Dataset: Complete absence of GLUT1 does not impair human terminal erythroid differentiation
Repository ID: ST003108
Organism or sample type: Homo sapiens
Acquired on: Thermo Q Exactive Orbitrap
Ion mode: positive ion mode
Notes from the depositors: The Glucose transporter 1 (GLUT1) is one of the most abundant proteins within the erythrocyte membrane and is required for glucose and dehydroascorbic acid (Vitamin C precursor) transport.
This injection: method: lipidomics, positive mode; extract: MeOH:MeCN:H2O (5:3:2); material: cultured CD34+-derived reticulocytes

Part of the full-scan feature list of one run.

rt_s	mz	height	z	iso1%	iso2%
268	281.1746	4.0e4	-	-	-
268	505.1984	3.9e4	-	-	-
268	181.1699	3.9e4	-	-	-
268	186.1125	3.9e4	-	-	-
268	257.1680	3.4e4	-	-	-
268	253.2161	3.4e4	-	-	-
268	315.1803	3.1e4	-	-	-
268	512.4155	2.8e4	-	-	-
268	358.2201	2.7e4	-	-	-
268	188.1281	2.6e4	-	-	-
268	357.1907	2.6e4	-	-	-
268	254.1386	2.5e4	-	-	-
268	313.2372	2.5e4	-	-	-
268	277.2161	2.5e4	-	-	-
268	272.1855	2.3e4	-	-	-
270	184.1696	9.4e4	-	-	-
270	252.1675	6.6e4	-	-	-
270	213.1485	5.6e4	-	-	-
270	470.0900	5.1e4	-	-	-
270	196.1333	4.7e4	-	-	-
270	436.3414	4.6e4	-	-	-
270	471.0884	4.4e4	-	-	-
270	538.3168	4.3e4	-	-	-
270	271.1539	3.6e4	-	-	-
270	281.2474	3.4e4	-	-	-
270	267.1954	3.3e4	-	-	-
270	243.1231	3.2e4	-	-	-
270	323.1851	3.2e4	-	-	-
270	464.3731	2.9e4	-	-	-
270	254.1750	2.8e4	-	-	-
270	339.1801	2.8e4	-	-	-
270	163.1481	2.7e4	-	-	-
270	314.1467	2.6e4	-	-	-
270	244.1542	2.5e4	-	-	-
270	234.1336	2.5e4	-	-	-
270	173.1173	2.4e4	-	-	-
270	240.1229	2.3e4	-	-	-
270	193.1587	2.1e4	-	-	-
271	138.0913	1.8e5	-	-	-
271	271.0505	1.8e5	-	-	-
271	193.0064	1.3e5	-	-	-
271	228.0196	1.2e5	-	-	-
271	290.1597	1.0e5	-	-	-
271	478.2804	8.7e4	-	-	-
271	660.3526	8.6e4	-	-	-
271	265.1433	7.4e4	-	-	-
271	267.1590	6.7e4	-	-	-
271	198.1488	5.6e4	-	-	-
271	135.0837	5.6e4	-	-	-
271	223.1328	4.7e4	-	-	-
271	156.1383	4.1e4	-	-	-
271	363.2527	4.0e4	-	-	-
271	149.0961	3.4e4	-	-	-
271	216.1231	3.0e4	-	-	-
271	249.1486	2.9e4	-	-	-
271	172.0968	2.7e4	-	-	-
271	252.0196	2.7e4	-	-	-
271	425.3624	2.6e4	-	-	-
271	153.1022	2.5e4	-	-	-
271	172.9756	2.3e4	-	-	-
271	149.1325	2.2e4	-	-	-
272	212.0373	1.1e5	-	-	-
272	137.0961	8.1e4	-	-	-
272	288.0658	7.5e4	-	-	-
272	241.1434	4.9e4	-	-	-
272	262.1499	4.9e4	-	-	-
272	181.0859	4.6e4	-	-	-
272	136.0838	4.5e4	-	-	-
272	219.1381	3.4e4	-	-	-
272	295.1904	3.3e4	-	-	-
272	261.1485	3.2e4	-	-	-
272	136.9401	3.1e4	-	-	-
272	448.2539	3.0e4	-	-	-
272	424.3634	2.9e4	-	-	-
272	332.1702	2.9e4	-	-	-
272	226.1437	2.9e4	-	-	-
272	366.9755	2.8e4	-	-	-
272	530.9814	2.7e4	-	-	-
272	506.0820	2.6e4	-	-	-
274	225.1961	9.4e4	-	-	-
274	193.1223	6.1e4	-	-	-
274	366.3729	4.8e4	-	-	-
274	269.1747	4.6e4	-	-	-
274	269.1383	4.0e4	-	-	-
274	163.1117	3.5e4	-	-	-
274	278.1597	3.1e4	-	-	-
274	467.2430	3.0e4	-	-	-
274	211.0964	2.9e4	-	-	-
274	283.1902	2.7e4	-	-	-
274	161.1324	2.7e4	-	-	-
274	316.2118	2.7e4	-	-	-
274	570.4567	2.6e4	-	-	-
274	325.1645	2.5e4	-	-	-
275	336.2015	5.0e4	-	-	-
275	149.0597	4.7e4	-	-	-
275	214.1438	3.8e4	-	-	-
275	390.2120	3.6e4	-	-	-
275	164.0918	2.5e4	-	-	-
276	231.0683	5.5e4	-	-	-
276	209.1131	3.9e4	-	-	-
276	505.0827	3.3e4	-	-	-
276	301.1647	3.2e4	-	-	-
276	230.1393	3.2e4	-	-	-
276	240.2327	2.4e4	-	-	-
277	153.0909	7.0e4	-	-	-
277	313.1642	3.1e4	-	-	-
277	295.1539	3.0e4	-	-	-
277	320.1704	2.7e4	-	-	-
277	394.3468	2.7e4	-	-	-
277	239.2005	2.6e4	-	-	-
277	629.1945	2.5e4	-	-	-
277	165.1274	2.3e4	-	-	-
279	341.1959	4.2e4	-	-	-
279	251.0468	3.8e4	-	-	-
279	468.3897	3.6e4	-	-	-
279	276.1442	3.5e4	-	-	-
279	297.0824	3.0e4	-	-	-
279	257.2110	2.7e4	-	-	-
279	404.2278	2.7e4	-	-	-
279	229.1071	2.6e4	-	-	-
279	153.0546	2.6e4	-	-	-
279	189.0909	2.6e4	-	-	-
279	353.1958	2.3e4	-	-	-
279	260.1490	2.2e4	-	-	-
279	273.1331	2.2e4	-	-	-
280	204.0197	1.3e5	-	-	-
280	202.0924	8.3e4	-	-	-
280	213.1121	4.2e4	-	-	-
280	267.1716	3.4e4	-	-	-
280	307.1902	3.3e4	-	-	-
280	245.0561	3.0e4	-	-	-
280	221.1536	3.0e4	-	-	-
280	277.1797	2.9e4	-	-	-
280	346.1859	2.5e4	-	-	-
280	207.1017	2.4e4	-	-	-
280	236.1645	2.1e4	-	-	-
281	251.1277	1.6e5	1	15	-
281	419.2260	8.0e4	-	-	-
281	139.0753	7.1e4	-	-	-
281	170.1651	4.1e4	-	-	-
281	187.0965	3.5e4	-	-	-
281	362.2170	3.4e4	-	-	-
281	302.1962	3.2e4	-	-	-
281	139.0390	2.8e4	-	-	-
283	255.1227	3.2e4	-	-	-
284	678.3632	5.5e4	1	50	-
284	185.1172	5.2e4	-	-	-
284	230.2478	4.3e4	-	-	-
284	752.4002	2.8e4	-	-	-
285	225.2091	1.7e5	-	-	-
285	256.1841	8.4e4	-	-	-
285	239.2248	8.2e4	-	-	-
285	469.0922	6.3e4	-	-	-
285	227.2062	5.3e4	-	-	-
285	435.1418	5.2e4	-	-	-
285	451.1192	4.6e4	-	-	-
285	213.1906	3.6e4	-	-	-
285	277.0249	2.6e4	-	-	-
287	224.0259	1.9e5	-	-	-
287	236.0725	1.6e5	-	-	-
287	263.1602	1.5e5	-	-	-
287	211.1935	1.2e5	-	-	-
287	226.0228	1.0e5	-	-	-
287	180.1019	1.0e5	-	-	-
287	255.1034	8.2e4	-	-	-
287	263.0915	6.9e4	-	-	-
287	332.3311	6.1e4	-	-	-
287	218.0699	5.5e4	-	-	-
287	166.0863	5.1e4	-	-	-
287	244.0606	4.6e4	-	-	-
287	176.9831	3.7e4	-	-	-
287	164.0918	3.2e4	-	-	-
288	160.0168	1.9e5	-	-	-
288	181.0282	1.9e5	-	-	-
288	216.0279	1.7e5	-	-	-
288	180.0453	1.7e5	-	-	-
288	182.0222	1.7e5	-	-	-
288	221.2224	1.5e5	-	-	-
288	200.0958	1.5e5	-	-	-
288	279.1481	1.4e5	-	-	-
288	217.1113	1.4e5	-	-	-
288	158.9725	1.3e5	-	-	-
288	206.9920	1.3e5	-	-	-
288	219.1268	1.3e5	-	-	-
288	159.0329	1.1e5	-	-	-
288	260.1539	9.4e4	-	-	-
288	216.9813	9.2e4	-	-	-
288	217.0117	8.6e4	-	-	-
288	179.0477	8.1e4	-	-	-
288	211.0124	8.0e4	-	-	-
288	241.0860	6.6e4	-	-	-
288	368.4252	6.5e4	-	-	-
288	175.0643	6.5e4	-	-	-
288	215.9834	6.4e4	-	-	-
288	236.0122	6.3e4	-	-	-
288	172.9757	6.2e4	-	-	-
288	174.9568	5.8e4	-	-	-
288	175.9547	5.1e4	-	-	-
288	277.2849	4.4e4	-	-	-
288	236.0426	4.3e4	-	-	-
